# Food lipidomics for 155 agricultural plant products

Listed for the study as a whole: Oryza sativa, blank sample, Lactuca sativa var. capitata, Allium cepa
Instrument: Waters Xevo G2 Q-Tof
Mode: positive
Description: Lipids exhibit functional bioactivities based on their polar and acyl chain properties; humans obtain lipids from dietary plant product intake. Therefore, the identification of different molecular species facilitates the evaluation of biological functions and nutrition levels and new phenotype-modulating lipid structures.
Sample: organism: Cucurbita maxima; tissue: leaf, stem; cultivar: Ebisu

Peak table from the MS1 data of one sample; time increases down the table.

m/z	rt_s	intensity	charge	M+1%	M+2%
722.656	405	4.4e2	-	-	-
149.931	405	1.1e3	-	-	-
758.550	405	1.0e3	1	38	-
565.563	405	8.5e2	-	-	-
593.463	405	6.5e2	-	-	-
338.343	405	4.8e2	-	-	-
710.470	405	4.6e2	-	-	-
670.637	405	1.4e3	1	65	-
147.932	405	9.9e2	-	-	-
596.603	405	9.4e2	-	-	-
190.958	405	8.6e2	-	-	-
690.511	405	7.5e2	-	-	-
842.580	405	4.8e2	-	-	-
1461.937	405	3.5e2	-	-	-
600.544	405	3.1e2	-	-	-
892.526	406	9.2e2	-	-	-
552.537	406	7.0e2	-	-	-
476.870	406	3.9e2	-	-	-
1438.973	406	3.2e2	-	-	-
751.596	406	1.6e3	1	26	-
757.553	406	1.1e3	-	-	-
565.553	406	9.9e2	-	-	-
871.693	406	5.9e2	-	-	-
689.480	406	4.8e2	-	-	-
568.416	406	3.9e2	-	-	-
695.452	406	3.2e2	-	-	-
670.627	406	1.7e3	1	53	-
721.653	406	9.4e2	-	-	-
1464.970	406	7.8e2	-	-	-
895.538	406	6.2e2	-	-	-
476.877	406	3.7e2	-	-	-
427.381	406	3.6e2	-	-	-
716.515	406	3.5e2	-	-	-
740.702	406	3.2e2	-	-	-
1467.933	406	3.1e2	-	-	-
893.545	407	1.5e3	-	-	-
698.651	407	1.2e3	-	-	-
737.655	407	1.0e3	-	-	-
553.527	407	6.5e2	-	-	-
884.737	407	5.9e2	-	-	-
